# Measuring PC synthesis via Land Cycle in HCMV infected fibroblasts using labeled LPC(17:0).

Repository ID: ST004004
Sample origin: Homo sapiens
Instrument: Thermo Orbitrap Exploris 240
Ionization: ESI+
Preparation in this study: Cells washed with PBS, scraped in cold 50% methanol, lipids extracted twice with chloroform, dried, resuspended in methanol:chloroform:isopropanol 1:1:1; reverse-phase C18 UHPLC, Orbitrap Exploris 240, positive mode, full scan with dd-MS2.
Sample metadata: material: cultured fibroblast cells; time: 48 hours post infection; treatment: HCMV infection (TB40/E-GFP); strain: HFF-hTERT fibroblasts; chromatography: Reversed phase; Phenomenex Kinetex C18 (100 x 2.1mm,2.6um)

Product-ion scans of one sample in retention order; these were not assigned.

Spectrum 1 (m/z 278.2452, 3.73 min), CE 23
{"ions": {"116.966": 68, "191.032": 58, "278.246": 100}}

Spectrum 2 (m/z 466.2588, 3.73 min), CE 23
{"ions": {"252.994": 85, "257.283": 81, "276.994": 97, "296.685": 100, "427.029": 80}}

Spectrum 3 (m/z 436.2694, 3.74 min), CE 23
{"ions": {"69.002": 52, "113.889": 53, "228.969": 100, "236.974": 55, "269.737": 59}}

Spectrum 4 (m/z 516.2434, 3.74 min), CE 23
{"ions": {"73.040": 3, "74.939": 4, "122.119": 3, "133.944": 3, "177.877": 3, "244.133": 4, "305.035": 3, "313.971": 3, "408.723": 3, "457.232": 6, "460.053": 4, "516.243": 100}}

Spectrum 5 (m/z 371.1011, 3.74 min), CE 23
{"ions": {"51.814": 47, "65.862": 52, "70.192": 57, "70.965": 54, "192.457": 50, "200.628": 56, "213.309": 52, "257.455": 55, "326.524": 55, "355.070": 100}}

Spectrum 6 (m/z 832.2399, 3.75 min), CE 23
{"ions": {"149.045": 9, "152.893": 9, "171.996": 9, "221.085": 13, "228.968": 11, "281.051": 12, "299.062": 31, "355.070": 100, "429.090": 11, "467.343": 10, "566.935": 9, "596.135": 9, "666.446": 8}}

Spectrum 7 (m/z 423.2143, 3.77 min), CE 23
{"ions": {"58.985": 4, "60.935": 5, "93.019": 4, "94.130": 4, "118.896": 4, "154.964": 5, "221.231": 4, "228.967": 8, "340.819": 5, "423.214": 100}}

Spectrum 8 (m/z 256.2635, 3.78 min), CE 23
{"ions": {"256.263": 100}}

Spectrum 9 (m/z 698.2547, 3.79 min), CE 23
{"ions": {"80.948": 100, "118.123": 94, "118.926": 86, "182.152": 76, "187.136": 85, "295.102": 94, "295.867": 83, "666.737": 84}}

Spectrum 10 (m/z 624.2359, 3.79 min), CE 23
{"ions": {"66.631": 47, "67.482": 53, "76.149": 57, "88.749": 55, "121.612": 55, "130.681": 51, "194.551": 50, "202.089": 100, "269.265": 56}}

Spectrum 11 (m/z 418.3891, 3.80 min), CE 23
{"ions": {"68.096": 9, "92.119": 7, "202.089": 13, "234.256": 8, "245.974": 9, "368.042": 8, "418.391": 100}}

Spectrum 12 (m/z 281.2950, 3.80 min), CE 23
{"ions": {"55.927": 11, "79.112": 9, "90.050": 10, "249.310": 11, "281.295": 100}}

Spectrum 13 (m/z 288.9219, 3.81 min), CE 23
{"ions": {"64.067": 91, "90.976": 92, "176.208": 91, "248.855": 91, "271.114": 100}}

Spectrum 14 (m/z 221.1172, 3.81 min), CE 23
{"ions": {"75.922": 3, "90.977": 10, "101.000": 4, "101.954": 5, "131.858": 5, "165.055": 6, "202.089": 7, "221.117": 100}}

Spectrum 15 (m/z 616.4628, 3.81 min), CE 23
{"ions": {"84.960": 68, "88.978": 82, "117.092": 74, "133.086": 100, "150.183": 76, "204.840": 77, "254.202": 61, "271.256": 73, "589.857": 74, "595.113": 88}}

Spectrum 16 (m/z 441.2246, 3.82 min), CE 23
{"ions": {"138.140": 3, "228.968": 4, "231.014": 3, "288.339": 3, "310.786": 3, "441.224": 100}}

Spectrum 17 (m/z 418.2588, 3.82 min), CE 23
{"ions": {"72.067": 95, "138.152": 96, "170.904": 90, "180.938": 100, "392.830": 98}}

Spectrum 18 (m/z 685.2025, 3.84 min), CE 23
{"ions": {"229.177": 26, "285.277": 25, "305.670": 25, "358.067": 36, "360.029": 36, "361.027": 34, "386.722": 26, "430.090": 80, "431.088": 72, "432.089": 100, "639.747": 26}}

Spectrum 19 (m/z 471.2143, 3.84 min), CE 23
{"ions": {"82.945": 18, "342.884": 17, "457.871": 19, "471.214": 100}}

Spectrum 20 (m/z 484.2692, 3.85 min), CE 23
{"ions": {"57.980": 32, "108.927": 31, "131.925": 37, "159.825": 35, "202.089": 62, "241.828": 41, "284.725": 34, "348.391": 38, "462.267": 33, "484.274": 100}}

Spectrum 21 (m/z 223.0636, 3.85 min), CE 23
{"ions": {"54.939": 11, "70.889": 10, "79.097": 10, "202.089": 22, "223.063": 100}}

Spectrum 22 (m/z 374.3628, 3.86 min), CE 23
{"ions": {"112.968": 2, "156.205": 3, "173.100": 3, "202.089": 5, "228.963": 4, "330.242": 2, "374.364": 100}}

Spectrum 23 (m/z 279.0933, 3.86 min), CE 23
{"ions": {"58.027": 8, "77.877": 7, "78.083": 7, "79.009": 7, "102.876": 7, "128.077": 6, "202.089": 13, "218.838": 7, "231.090": 7, "279.093": 100}}

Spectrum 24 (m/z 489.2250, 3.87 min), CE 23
{"ions": {"73.992": 5, "87.048": 5, "130.011": 6, "202.089": 10, "307.280": 5, "400.984": 7, "418.994": 9, "423.319": 6, "489.225": 100}}

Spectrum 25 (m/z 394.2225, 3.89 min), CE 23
{"ions": {"53.048": 20, "163.894": 18, "191.897": 17, "202.078": 100, "203.081": 23, "322.898": 16, "333.345": 16}}

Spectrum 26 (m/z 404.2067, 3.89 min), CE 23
{"ions": {"117.104": 17, "120.081": 17, "202.078": 100, "203.082": 22, "283.946": 20, "379.797": 18}}

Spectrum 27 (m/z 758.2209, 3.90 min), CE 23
{"ions": {"80.948": 6, "149.045": 10, "167.056": 15, "202.078": 26, "203.082": 6, "221.085": 15, "225.044": 10, "239.096": 17, "281.051": 35, "295.105": 7, "299.062": 100, "341.019": 6, "355.070": 49, "359.028": 31, "415.036": 42, "429.089": 52, "475.003": 6, "503.107": 43}}

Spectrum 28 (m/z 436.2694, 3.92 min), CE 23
{"ions": {"188.948": 20, "202.078": 100, "216.018": 17, "222.259": 20, "228.964": 22}}

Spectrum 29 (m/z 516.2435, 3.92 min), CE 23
{"ions": {"65.059": 4, "65.935": 4, "120.074": 3, "161.949": 3, "173.144": 3, "202.078": 20, "203.082": 5, "228.967": 5, "272.129": 4, "272.201": 4, "297.986": 3, "312.071": 4, "340.725": 4, "457.233": 8, "516.244": 100}}

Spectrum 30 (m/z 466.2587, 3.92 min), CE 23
{"ions": {"51.013": 17, "73.050": 17, "89.080": 16, "202.077": 100, "228.968": 19, "264.215": 16}}

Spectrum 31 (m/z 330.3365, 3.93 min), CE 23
{"ions": {"65.923": 1, "98.945": 1, "118.920": 1, "121.058": 1, "134.083": 1, "161.198": 1, "171.160": 1, "187.112": 4, "188.115": 9, "270.194": 4, "330.337": 100}}

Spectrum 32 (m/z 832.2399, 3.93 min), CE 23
{"ions": {"112.145": 7, "118.958": 7, "221.084": 14, "228.963": 9, "239.095": 12, "281.051": 16, "299.061": 20, "333.874": 7, "355.070": 100, "359.029": 11, "363.184": 9, "415.036": 11, "429.088": 17, "484.963": 9, "503.109": 11, "549.289": 7, "588.407": 7}}

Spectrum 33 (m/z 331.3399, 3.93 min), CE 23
{"ions": {"100.998": 3, "122.050": 3, "189.119": 4, "203.157": 3, "203.848": 3, "271.199": 3, "272.133": 3, "316.799": 3, "331.340": 100}}

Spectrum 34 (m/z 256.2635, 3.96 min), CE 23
{"ions": {"256.263": 100}}

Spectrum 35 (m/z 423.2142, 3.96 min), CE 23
{"ions": {"102.897": 4, "117.058": 4, "188.895": 5, "202.090": 8, "228.964": 7, "267.252": 4, "319.923": 4, "363.147": 4, "406.214": 4, "423.214": 100}}

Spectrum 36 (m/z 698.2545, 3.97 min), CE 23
{"ions": {"77.714": 79, "121.277": 88, "136.765": 85, "164.489": 79, "263.453": 88, "311.362": 94, "463.965": 84, "557.633": 100}}

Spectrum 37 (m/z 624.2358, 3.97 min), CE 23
{"ions": {"77.685": 87, "89.642": 99, "105.595": 98, "138.378": 85, "139.418": 90, "215.532": 95, "228.961": 100, "233.502": 84, "414.114": 85}}

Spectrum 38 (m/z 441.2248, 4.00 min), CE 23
{"ions": {"58.039": 3, "58.061": 2, "59.075": 2, "63.039": 2, "90.110": 2, "98.134": 2, "152.814": 2, "183.781": 2, "417.097": 2, "423.113": 2, "430.066": 2, "441.224": 100}}

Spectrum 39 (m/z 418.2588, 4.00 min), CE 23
{"ions": {"129.826": 86, "202.950": 93, "207.976": 84, "228.962": 91, "254.052": 96, "273.989": 90, "351.893": 100}}

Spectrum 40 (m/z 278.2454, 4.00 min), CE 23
{"ions": {"228.962": 42, "278.246": 100}}

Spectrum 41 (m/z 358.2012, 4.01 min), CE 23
{"ions": {"228.966": 93, "358.200": 100}}

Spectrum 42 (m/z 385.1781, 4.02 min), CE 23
{"ions": {"57.962": 8, "67.054": 13, "81.070": 12, "91.054": 13, "93.070": 17, "94.921": 7, "133.101": 11, "147.029": 7, "159.116": 7, "202.089": 13, "217.752": 7, "232.925": 8, "385.178": 100}}

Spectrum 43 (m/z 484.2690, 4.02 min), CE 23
{"ions": {"75.975": 88, "83.903": 90, "94.977": 87, "109.929": 100, "117.055": 80, "190.784": 90, "217.983": 100, "295.235": 81, "369.069": 89, "399.107": 81}}

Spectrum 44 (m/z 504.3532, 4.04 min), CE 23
{"ions": {"130.866": 63, "192.191": 71, "259.137": 72, "300.062": 100, "416.037": 78}}

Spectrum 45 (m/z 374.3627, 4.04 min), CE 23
{"ions": {"57.937": 3, "62.065": 4, "72.027": 3, "113.093": 3, "129.080": 3, "148.133": 3, "180.058": 3, "199.029": 3, "228.969": 4, "374.364": 100}}

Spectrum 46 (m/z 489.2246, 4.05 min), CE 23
{"ions": {"105.849": 4, "179.795": 3, "202.089": 5, "215.794": 3, "240.233": 3, "287.133": 3, "310.021": 3, "357.659": 4, "400.988": 5, "426.078": 3, "489.225": 100}}

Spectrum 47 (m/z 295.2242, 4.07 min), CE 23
{"ions": {"102.006": 17, "139.920": 22, "155.924": 19, "237.206": 14, "278.750": 16, "295.225": 100}}

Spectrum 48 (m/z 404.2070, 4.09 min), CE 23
{"ions": {"54.441": 100, "79.807": 84, "102.532": 97, "134.797": 86, "141.247": 88}}

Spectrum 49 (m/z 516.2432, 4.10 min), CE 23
{"ions": {"84.888": 4, "140.900": 3, "200.024": 3, "222.069": 3, "405.490": 4, "457.231": 5, "516.243": 100}}

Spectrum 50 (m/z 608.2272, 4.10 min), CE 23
{"ions": {"82.892": 21, "159.126": 25, "184.073": 40, "213.071": 21, "238.863": 20, "258.830": 22, "268.882": 20, "382.935": 21, "444.135": 20, "488.186": 61, "492.115": 26, "512.959": 24, "547.171": 100, "562.222": 68}}

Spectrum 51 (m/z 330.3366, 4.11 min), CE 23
{"ions": {"55.960": 1, "105.969": 1, "128.151": 1, "140.894": 1, "146.903": 1, "151.954": 1, "187.112": 5, "188.115": 9, "228.969": 1, "242.735": 1, "270.193": 3, "304.844": 1, "330.337": 100}}

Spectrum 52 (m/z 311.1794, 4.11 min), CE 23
{"ions": {"310.991": 53, "311.162": 100, "311.199": 77, "311.219": 51, "311.258": 68}}

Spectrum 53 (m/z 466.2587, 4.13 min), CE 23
{"ions": {"85.902": 47, "86.094": 43, "86.927": 54, "179.873": 45, "202.090": 100, "300.109": 44, "336.258": 43}}

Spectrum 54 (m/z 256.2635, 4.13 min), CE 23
{"ions": {"256.263": 100}}

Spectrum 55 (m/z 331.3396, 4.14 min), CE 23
{"ions": {"65.995": 6, "88.978": 8, "151.835": 5, "195.928": 6, "331.340": 100}}

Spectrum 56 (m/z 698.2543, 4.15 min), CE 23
{"ions": {"126.000": 68, "132.908": 89, "159.969": 94, "202.873": 67, "203.084": 72, "205.191": 80, "221.085": 100, "255.887": 61, "295.102": 88, "324.655": 79, "369.118": 90, "410.961": 85, "591.531": 75, "594.000": 77}}

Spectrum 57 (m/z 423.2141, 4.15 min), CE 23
{"ions": {"61.078": 3, "67.926": 4, "85.935": 3, "97.102": 3, "97.979": 3, "118.082": 3, "124.117": 3, "131.908": 3, "170.836": 3, "196.017": 3, "333.850": 3, "353.392": 3, "423.214": 100}}

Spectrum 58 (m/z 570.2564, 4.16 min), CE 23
{"ions": {"61.035": 2, "66.897": 2, "167.980": 2, "184.073": 14, "202.078": 10, "371.230": 2, "394.480": 2, "496.206": 2, "509.203": 4, "513.252": 2, "570.256": 100}}

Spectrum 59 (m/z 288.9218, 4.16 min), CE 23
{"ions": {"55.990": 100, "62.068": 77, "71.036": 75, "160.913": 79, "228.958": 91, "228.970": 96}}

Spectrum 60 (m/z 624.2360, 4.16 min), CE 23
{"ions": {"93.952": 62, "119.860": 65, "140.168": 62, "198.893": 71, "220.911": 65, "228.963": 100, "307.286": 67, "360.144": 86, "401.117": 87, "533.753": 64}}

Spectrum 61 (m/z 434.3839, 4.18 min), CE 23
{"ions": {"146.150": 5, "168.924": 6, "178.106": 5, "202.078": 27, "234.208": 6, "295.683": 5, "355.333": 5, "375.721": 5, "434.385": 100}}

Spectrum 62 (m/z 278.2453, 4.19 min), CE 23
{"ions": {"55.240": 25, "56.773": 26, "79.946": 27, "80.500": 28, "85.618": 25, "140.723": 30, "278.246": 100}}

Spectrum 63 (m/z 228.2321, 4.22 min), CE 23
{"ions": {"68.808": 1, "228.232": 100}}

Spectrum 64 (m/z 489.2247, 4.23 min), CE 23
{"ions": {"60.013": 2, "69.053": 3, "72.960": 3, "79.972": 3, "228.964": 3, "446.235": 3, "489.225": 100}}

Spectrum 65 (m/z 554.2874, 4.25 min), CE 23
{"ions": {"70.886": 14, "75.003": 13, "90.003": 17, "122.950": 14, "202.089": 26, "346.727": 14, "413.268": 100}}

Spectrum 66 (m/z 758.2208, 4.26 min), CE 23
{"ions": {"149.045": 9, "167.056": 9, "202.089": 9, "221.085": 21, "225.043": 8, "239.095": 15, "281.051": 33, "299.062": 100, "341.019": 10, "355.069": 43, "359.029": 44, "369.122": 7, "415.036": 52, "429.088": 69, "429.124": 8, "503.108": 58, "620.165": 5, "734.804": 5}}

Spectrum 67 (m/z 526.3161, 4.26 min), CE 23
{"ions": {"57.052": 3, "88.978": 4, "105.872": 3, "108.935": 4, "175.210": 3, "327.201": 5, "333.695": 3, "346.340": 3, "385.273": 100, "386.276": 5, "483.239": 12}}

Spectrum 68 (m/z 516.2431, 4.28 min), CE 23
{"ions": {"127.141": 4, "202.089": 7, "228.966": 4, "470.877": 4, "516.243": 100}}

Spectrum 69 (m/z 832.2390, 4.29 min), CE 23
{"ions": {"90.000": 10, "202.089": 16, "221.085": 11, "228.962": 15, "239.095": 14, "272.265": 9, "281.052": 10, "299.062": 33, "355.070": 100, "377.786": 9, "537.257": 11, "624.430": 10}}

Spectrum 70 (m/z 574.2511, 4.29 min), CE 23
{"ions": {"86.930": 3, "146.823": 2, "184.073": 8, "186.078": 3, "228.967": 3, "232.842": 3, "250.962": 2, "256.235": 2, "281.279": 2, "405.786": 3, "463.222": 10, "474.286": 2, "506.263": 2, "524.438": 2, "528.244": 9, "556.254": 2, "574.250": 100}}

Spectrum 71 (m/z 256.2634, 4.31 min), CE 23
{"ions": {"256.263": 100}}

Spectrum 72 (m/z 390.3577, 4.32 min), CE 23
{"ions": {"55.970": 1, "122.081": 1, "229.989": 1, "274.014": 1, "361.151": 1, "390.358": 100}}

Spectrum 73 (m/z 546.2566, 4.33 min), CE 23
{"ions": {"60.047": 1, "62.030": 1, "67.899": 1, "69.049": 1, "70.007": 1, "136.999": 1, "167.980": 3, "184.073": 11, "185.077": 1, "228.966": 1, "295.010": 1, "318.049": 1, "347.054": 1, "472.204": 1, "485.203": 5, "503.213": 1, "546.256": 100}}

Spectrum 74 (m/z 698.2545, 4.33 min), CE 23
{"ions": {"103.942": 84, "200.080": 85, "215.816": 100, "239.095": 96, "443.085": 94, "551.592": 97, "562.967": 100, "656.811": 87, "664.528": 95}}
